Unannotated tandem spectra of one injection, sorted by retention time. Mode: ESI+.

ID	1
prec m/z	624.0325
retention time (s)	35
393.970:3
413.976:2
455.985:2
475.992:2
477.988:4
540.005:11
558.015:4
622.029:100
624.032:3

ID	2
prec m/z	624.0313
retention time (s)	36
331.953:2
393.969:3
413.975:2
415.970:2
455.986:3
475.991:4
477.987:5
540.004:13
558.015:4
622.028:100
624.030:2

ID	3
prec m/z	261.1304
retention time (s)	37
107.085:7
127.857:7
128.969:7
129.069:6
130.986:6
132.102:7
138.969:7
142.975:7
147.002:6
148.048:7
162.905:7
163.003:7
164.892:7
164.986:8
168.028:6
175.123:8
179.033:6
183.176:6
186.044:6
188.079:6
189.039:7
197.039:11
199.151:6
227.107:6
242.145:12
251.152:7
257.205:7
261.129:100

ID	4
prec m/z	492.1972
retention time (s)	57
152.037:10
170.047:25
172.044:85
190.055:100
191.055:8
207.069:5
208.065:31
226.082:7
264.053:16
265.122:26
265.983:8
266.029:37
282.063:13
283.132:46
284.042:41
284.133:9
285.046:8
285.127:69
286.134:9
300.083:6
301.143:17
302.051:12
303.139:43
304.142:10
377.148:9
379.114:33
380.118:9
397.128:14

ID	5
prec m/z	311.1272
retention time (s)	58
96.082:13
109.025:7
114.091:27
139.047:13
141.051:15
150.057:7
152.037:58
159.060:27
161.048:7
170.047:56
181.092:15
186.021:16
187.027:13
188.058:35
196.015:7
198.042:100
198.092:20
199.051:26
205.214:9
206.096:8
216.055:76
217.055:21
222.029:7
234.063:35
281.097:19
283.092:7
299.104:29
300.108:14

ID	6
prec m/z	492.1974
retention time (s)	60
136.073:6
152.035:15
170.047:11
172.044:100
173.047:14
188.057:6
190.054:75
191.056:6
208.066:37
265.122:34
266.030:49
266.123:8
282.069:7
283.132:58
284.001:7
284.040:54
284.136:8
285.129:85
286.132:7
301.143:23
302.050:31
302.145:10
303.052:9
303.139:59
304.139:10
379.115:46
397.124:15
452.282:6

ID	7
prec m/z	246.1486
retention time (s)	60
92.057:4
96.079:7
97.084:6
97.987:4
105.070:4
114.090:11
126.960:4
133.063:28
136.073:72
136.943:4
142.016:4
142.070:38
151.075:100
152.038:66
152.075:4
153.039:7
153.073:9
160.081:10
168.032:6
170.049:61
170.072:6
171.053:5
176.064:4
186.104:4
188.059:29
190.109:4
199.110:14
206.069:10

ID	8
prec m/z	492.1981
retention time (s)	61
136.071:6
152.037:14
170.049:9
172.044:100
173.047:12
188.058:14
190.055:98
191.055:17
208.065:42
265.121:44
265.987:10
266.029:33
266.122:6
283.131:55
284.041:48
284.135:13
285.048:6
285.128:90
286.131:18
301.141:17
302.051:36
302.145:6
303.139:66
304.139:7
379.115:43
380.117:10
397.125:27
398.128:8

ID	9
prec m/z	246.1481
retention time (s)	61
96.080:5
97.082:4
97.989:4
114.092:13
130.052:3
132.115:4
133.064:19
135.058:4
136.073:100
142.070:50
144.072:4
150.021:7
151.075:84
151.970:3
152.038:65
152.071:4
153.045:8
153.071:7
156.029:6
160.078:24
165.114:4
170.048:55
174.038:3
188.059:23
190.109:5
199.114:9
206.068:10
208.054:5

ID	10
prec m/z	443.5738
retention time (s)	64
96.080:30
139.007:38
152.041:20
171.026:30
186.016:20
188.056:49
194.187:21
199.227:20
214.016:35
215.031:57
221.052:26
227.068:30
232.024:63
233.039:67
253.088:27
271.879:21
281.091:48
282.095:72
283.094:90
287.102:26
299.105:88
300.108:100
301.107:32
303.101:28
308.139:20
328.111:53
329.124:21
346.123:23

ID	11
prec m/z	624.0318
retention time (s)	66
393.970:4
413.977:3
415.972:3
455.986:3
475.992:3
477.989:5
540.005:13
541.007:2
558.016:4
622.029:100
624.031:3

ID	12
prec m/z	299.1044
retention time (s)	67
96.080:12
114.096:13
115.091:12
133.063:12
139.056:12
142.069:36
143.986:13
144.978:11
149.991:15
151.074:100
152.039:30
157.020:14
160.081:46
161.962:12
167.006:13
168.013:24
168.994:11
169.016:20
170.050:17
186.015:15
188.022:17
205.039:14
230.080:13
234.025:14
252.964:13
257.123:12
265.188:12
294.691:12

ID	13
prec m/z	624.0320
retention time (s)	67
331.953:3
393.971:3
455.986:3
475.992:4
477.988:5
540.005:13
558.015:5
622.029:100
624.031:2

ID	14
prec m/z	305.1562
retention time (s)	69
114.090:15
133.064:17
133.101:5
142.070:31
143.074:6
148.067:5
151.075:100
151.102:4
151.130:4
152.039:18
152.077:7
153.042:4
155.070:4
160.082:22
161.078:4
170.049:23
171.051:8
172.045:5
174.040:4
188.060:8
190.111:6
192.076:4
199.113:38
265.119:10
270.051:4
283.134:11
301.143:5
305.156:91

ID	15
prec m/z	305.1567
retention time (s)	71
97.081:4
114.093:9
115.093:3
120.997:3
123.015:3
133.066:7
142.069:17
151.075:39
152.036:11
153.075:4
160.079:13
162.076:3
170.047:27
188.061:6
189.042:3
190.105:3
190.959:3
192.053:3
194.251:3
199.114:20
200.112:3
211.038:3
263.905:6
265.122:5
272.121:3
283.132:5
301.150:4
305.156:100

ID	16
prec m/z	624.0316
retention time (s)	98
393.969:3
413.975:2
455.986:2
475.992:4
477.988:5
540.005:12
558.016:4
622.029:100
624.033:2

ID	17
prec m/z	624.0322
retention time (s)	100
393.970:3
413.976:2
455.985:3
475.992:3
477.988:5
540.004:13
558.014:5
622.029:100
624.032:3

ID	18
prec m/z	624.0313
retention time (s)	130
331.953:2
393.970:4
413.976:2
455.986:3
475.993:3
477.988:5
540.005:13
541.006:2
558.015:4
622.029:100
624.032:2

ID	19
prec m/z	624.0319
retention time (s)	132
393.969:3
455.985:3
475.992:3
477.988:5
540.005:12
558.013:4
622.028:100
624.030:2

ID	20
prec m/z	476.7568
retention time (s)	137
95.058:15
110.071:100
129.103:45
130.084:39
147.113:29
155.078:14
166.061:63
167.063:16
171.113:15
178.134:23
189.041:14
199.109:42
209.138:41
220.108:51
223.152:29
227.103:33
233.068:25
237.135:53
240.131:22
251.151:31
258.145:40
276.155:34
350.219:19
352.197:40
356.143:14
365.147:28
427.222:18
427.729:14

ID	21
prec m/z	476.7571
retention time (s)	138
110.070:78
129.102:29
130.085:20
147.112:22
164.121:24
166.061:55
176.115:19
189.043:46
199.107:46
207.054:21
209.143:45
220.108:39
223.157:27
227.102:21
233.069:26
237.132:37
238.134:32
240.133:34
241.084:21
251.080:25
251.150:31
258.143:52
277.097:43
290.158:20
321.118:35
328.152:24
365.147:100
366.150:20

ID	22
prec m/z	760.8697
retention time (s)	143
141.099:18
169.094:45
195.073:13
213.084:29
240.130:63
241.079:19
259.087:23
276.148:9
298.136:11
311.161:21
316.110:15
324.113:24
332.139:13
337.182:18
342.125:100
343.127:15
360.134:32
408.216:16
413.159:82
426.229:11
426.730:9
431.173:30
444.238:39
541.289:19
545.789:14
546.287:12
612.324:32
613.322:16

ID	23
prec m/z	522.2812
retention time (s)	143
129.100:72
141.098:36
147.108:17
157.094:24
169.096:36
173.127:18
185.087:37
185.161:100
186.118:19
198.120:19
213.155:47
214.155:19
226.115:21
228.133:19
233.065:18
238.116:23
244.124:46
256.124:24
259.090:19
284.120:27
350.195:19
354.174:31
371.150:21
372.691:47
409.168:41
412.213:33
460.186:21
461.268:28

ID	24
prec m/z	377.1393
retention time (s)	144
91.053:10
95.058:17
112.087:10
115.959:10
129.063:10
143.084:9
148.091:9
157.055:14
171.113:10
172.082:18
191.080:10
198.064:16
199.101:9
207.114:9
216.070:14
227.098:9
237.083:10
243.084:100
244.092:18
245.078:9
249.124:10
265.197:12
267.122:10
275.122:11
301.119:10
331.199:12
359.136:10
377.139:40

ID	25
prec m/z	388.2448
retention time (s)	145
89.059:4
120.078:3
129.061:3
129.097:2
133.082:100
134.086:5
135.087:2
139.047:2
143.115:5
171.109:3
175.090:6
177.107:67
178.111:3
183.072:4
195.117:6
205.085:17
207.050:3
214.148:2
221.131:6
233.062:2
239.140:6
283.169:7
284.167:2
309.182:3
327.192:8
371.217:23
372.223:3
373.227:3

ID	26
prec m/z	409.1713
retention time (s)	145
56.074:3
110.068:3
120.080:3
129.061:3
129.098:4
130.046:3
130.083:3
136.072:3
137.063:2
157.099:3
157.129:2
159.107:3
165.097:3
166.080:4
176.099:2
177.087:3
183.095:3
187.047:3
199.069:3
212.131:3
217.124:4
233.063:5
244.160:3
303.179:2
349.174:9
365.141:3
407.178:21
409.173:100

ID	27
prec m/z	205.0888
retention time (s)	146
98.973:7
100.990:54
104.031:11
117.037:12
119.000:11
124.988:14
126.043:19
130.046:9
139.050:76
142.999:13
145.015:100
146.018:7
148.055:11
161.008:7
161.063:64
162.062:8
163.025:54
163.056:7
171.036:12
177.044:7
181.038:12
183.076:35
187.025:9
189.042:90
190.045:19
191.042:7
203.055:6
205.089:12

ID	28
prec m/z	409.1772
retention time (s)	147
120.077:3
130.051:5
136.038:4
136.074:4
141.099:4
150.033:9
162.024:3
168.057:4
173.092:4
174.034:3
189.041:3
215.101:3
233.067:6
239.124:4
244.162:3
249.097:3
254.155:4
269.109:3
277.092:4
295.114:3
311.947:3
349.180:20
350.182:5
371.152:3
387.191:3
388.115:3
407.182:40
409.178:100

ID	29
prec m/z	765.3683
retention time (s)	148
110.070:72
157.095:39
164.117:15
175.119:46
181.107:41
192.076:20
209.103:34
243.132:19
294.114:15
304.165:21
329.147:15
337.195:89
338.199:24
365.191:69
366.192:26
408.235:28
436.228:40
488.282:22
602.017:17
622.298:15
643.294:16
651.800:32
652.302:38
652.810:17
716.336:20
745.372:18
756.857:17
765.373:100

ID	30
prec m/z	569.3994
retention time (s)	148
129.100:29
130.049:8
130.086:12
147.112:23
156.057:7
185.164:33
213.160:49
214.159:12
226.154:11
227.139:7
233.068:12
244.167:100
245.168:16
246.172:8
251.079:7
277.094:9
299.133:7
321.124:7
326.242:8
357.250:19
409.173:9
411.184:7
437.235:8
453.197:36
454.201:12
457.200:7
567.190:9
569.398:33

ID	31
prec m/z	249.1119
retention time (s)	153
100.988:35
101.990:5
117.035:4
124.987:16
139.048:36
142.999:8
145.013:87
146.019:5
148.055:6
152.057:11
154.052:4
161.061:39
163.024:45
174.069:7
181.033:7
183.073:37
187.022:9
189.039:100
196.081:12
205.085:33
207.048:41
208.052:5
227.099:30
228.099:5
231.047:5
233.064:62
234.066:10
249.111:23

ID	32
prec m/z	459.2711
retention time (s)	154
102.050:5
116.012:4
120.077:7
129.099:8
131.068:12
133.083:100
134.088:12
136.073:5
137.093:4
139.003:4
141.110:4
153.093:6
157.068:4
166.057:4
169.093:6
169.124:4
173.092:4
177.107:32
178.113:8
184.065:4
195.118:4
196.140:4
221.133:9
242.114:4
298.165:4
304.102:4
365.153:4
412.660:4

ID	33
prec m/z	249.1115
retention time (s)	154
100.987:21
115.957:28
124.984:13
125.033:11
128.060:14
139.046:21
140.048:11
142.999:12
144.064:14
145.013:100
146.016:18
147.112:12
148.083:11
152.054:19
157.101:12
161.062:51
163.026:38
163.056:13
183.072:26
189.039:56
205.037:18
205.088:14
207.048:55
215.053:12
226.893:12
227.097:20
233.065:78
249.107:22

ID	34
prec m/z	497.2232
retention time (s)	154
110.067:11
121.060:7
126.094:7
128.108:8
129.100:16
136.073:9
155.107:11
164.063:7
203.088:7
210.113:9
226.069:7
227.115:8
241.131:7
250.157:8
258.100:9
268.162:7
270.155:7
271.121:17
279.081:7
281.122:8
282.012:7
282.034:8
284.158:7
298.076:7
323.082:7
437.223:35
495.228:100
497.224:60

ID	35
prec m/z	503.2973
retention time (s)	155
89.056:4
117.088:2
131.067:5
133.083:100
134.087:10
175.093:3
177.108:48
178.110:4
221.133:3
271.126:3
503.292:2

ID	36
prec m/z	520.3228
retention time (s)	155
89.058:3
117.088:3
131.066:4
133.083:100
134.087:5
175.093:5
177.108:58
178.111:5
219.117:3
221.133:11
239.144:3
249.109:2
265.157:6
271.124:9
283.169:2
309.184:3
371.219:2
459.268:3
503.294:19
504.296:6
520.320:2

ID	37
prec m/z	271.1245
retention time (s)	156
100.988:29
115.004:6
124.986:9
126.041:12
130.042:9
139.048:30
142.994:6
145.013:92
146.020:7
152.056:13
161.060:45
163.024:46
174.069:19
181.032:11
183.073:23
189.038:100
190.043:12
196.080:8
205.085:14
207.049:55
215.053:8
227.098:15
233.064:83
234.069:12
249.110:43
251.077:27
259.082:9
271.123:51

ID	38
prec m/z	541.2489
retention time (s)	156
110.069:4
129.100:2
136.078:2
141.100:1
169.129:1
173.126:2
181.102:2
184.104:2
185.160:2
189.081:1
192.075:4
199.108:3
201.079:1
209.097:4
213.086:2
215.131:3
227.166:1
238.118:2
272.154:2
283.141:2
308.159:2
309.122:1
325.168:1
423.183:2
481.254:3
538.207:3
539.254:16
541.248:100

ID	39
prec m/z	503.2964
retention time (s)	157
110.067:15
129.099:13
130.047:8
131.067:11
133.083:100
156.096:8
157.129:7
161.061:8
175.093:11
177.109:57
178.118:7
183.071:8
203.071:9
211.069:6
226.145:9
235.088:9
253.107:7
255.114:7
262.114:7
265.157:6
290.171:6
312.106:6
329.077:8
345.215:8
356.921:7
359.121:7
374.223:7
420.165:9

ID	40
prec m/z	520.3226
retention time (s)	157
110.067:10
127.089:10
130.047:15
131.070:7
133.083:100
155.079:9
165.121:5
169.096:8
177.110:36
183.147:6
193.066:7
199.099:7
211.144:6
221.134:11
235.013:5
252.090:6
257.130:5
265.157:6
266.151:5
283.172:5
288.066:5
300.142:5
373.112:7
385.207:8
413.218:6
459.268:6
503.290:15
504.304:6

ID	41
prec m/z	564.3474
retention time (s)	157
89.058:2
117.088:2
131.067:3
133.083:100
134.086:6
175.093:6
177.108:60
178.111:5
219.118:3
221.134:13
265.159:6
293.136:3
309.182:4
327.194:3
353.208:3
459.272:2
503.295:3
547.320:18
548.323:4
564.345:3

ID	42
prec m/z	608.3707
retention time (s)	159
117.086:2
131.067:6
133.083:100
134.086:9
175.091:8
177.107:56
178.110:5
219.118:4
221.133:19
223.144:2
265.158:6
266.164:2
267.175:2
309.183:4
315.145:3
353.207:3
397.234:3
398.236:2
503.292:2
591.342:21
592.342:6
608.367:8

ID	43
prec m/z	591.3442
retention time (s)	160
89.057:5
120.077:4
129.097:4
131.065:7
133.082:100
134.085:14
136.070:4
140.117:4
143.116:5
175.092:14
177.106:61
178.109:9
179.043:4
201.116:6
219.117:4
221.132:5
231.105:4
242.143:11
254.146:4
261.126:4
265.161:4
370.197:4
427.219:4
451.248:4
459.264:5
460.290:4
468.253:4
489.265:5

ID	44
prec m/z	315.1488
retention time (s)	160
100.991:14
126.038:17
130.048:11
133.061:35
133.080:14
139.046:18
145.014:41
153.020:12
161.060:22
163.024:13
174.070:25
183.071:14
189.037:65
196.079:17
205.086:20
207.050:38
218.096:14
227.097:16
233.064:100
234.069:12
237.996:16
240.105:12
251.073:33
252.076:13
259.078:10
277.089:49
293.134:38
315.148:51

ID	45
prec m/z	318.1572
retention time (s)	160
64.032:19
89.057:21
97.064:19
102.067:40
107.082:21
111.037:30
120.077:36
133.060:38
133.082:100
145.012:39
146.057:25
151.107:37
169.026:20
173.108:20
177.106:58
188.062:30
189.038:32
207.031:21
226.129:21
231.043:29
233.064:28
234.072:30
238.003:36
239.994:24
277.088:20
285.894:20
294.152:21
316.148:20

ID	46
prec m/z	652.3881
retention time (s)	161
89.057:2
129.100:3
131.065:9
133.081:100
134.084:8
155.073:2
159.096:2
175.090:7
176.094:2
177.106:54
178.108:5
203.054:2
213.074:3
219.114:3
221.132:14
223.142:3
229.114:2
265.155:7
266.161:2
309.177:2
353.203:5
397.228:5
415.238:3
635.358:26
636.364:9
637.368:2
652.385:7

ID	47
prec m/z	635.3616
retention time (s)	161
110.070:4
115.073:4
129.096:5
131.069:4
133.080:100
134.084:10
161.110:5
169.124:4
175.091:7
177.027:4
177.106:29
178.107:4
181.086:6
197.123:4
201.114:7
204.115:7
212.094:4
215.134:4
219.116:7
221.128:5
272.112:5
313.147:6
329.143:12
353.144:4
353.200:5
395.094:4
493.212:5
635.365:6

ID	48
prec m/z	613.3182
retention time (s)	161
129.096:6
147.108:4
156.006:6
169.089:6
173.131:5
181.078:5
183.054:5
185.088:4
197.072:7
200.133:5
201.119:4
215.127:5
228.127:5
244.154:4
270.178:5
311.134:9
313.152:21
314.151:4
325.148:6
326.154:7
329.142:10
341.144:6
343.185:4
353.170:4
386.850:4
470.257:5
583.730:5
613.317:100

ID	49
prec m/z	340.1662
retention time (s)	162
114.088:57
120.072:43
123.037:47
124.078:74
129.101:39
131.082:41
133.081:100
145.013:54
146.013:48
161.063:37
172.095:38
175.067:38
177.106:53
178.108:41
185.096:43
185.163:38
191.074:37
193.030:45
193.074:50
214.059:42
221.027:38
233.057:55
279.151:59
320.077:48
321.111:44
337.160:44
337.659:60
338.167:52

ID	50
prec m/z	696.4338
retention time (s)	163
129.101:16
131.070:16
133.085:100
136.078:19
156.010:36
169.066:12
169.129:12
175.094:44
177.111:77
178.118:24
184.073:24
221.139:16
222.145:15
226.121:12
227.102:17
228.133:22
236.134:13
247.108:14
285.020:31
286.022:17
287.022:13
288.059:14
352.707:12
353.209:12
411.199:13
679.408:28
680.408:13
696.435:17

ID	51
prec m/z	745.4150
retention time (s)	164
118.089:1
155.080:2
156.011:5
177.107:2
187.104:2
201.125:2
211.086:1
211.129:1
221.102:1
235.119:2
242.152:2
285.019:6
285.052:2
287.018:2
339.165:1
340.968:1
358.122:1
414.717:1
427.227:1
427.267:1
461.180:1
602.329:1
637.096:1
638.118:1
638.420:1
699.396:1
743.914:1
745.414:100

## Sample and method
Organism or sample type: Homo sapiens
Mass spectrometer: maXis
Study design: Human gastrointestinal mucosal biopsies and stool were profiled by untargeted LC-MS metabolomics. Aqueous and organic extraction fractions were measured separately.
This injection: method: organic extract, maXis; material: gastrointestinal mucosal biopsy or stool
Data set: Human dataset
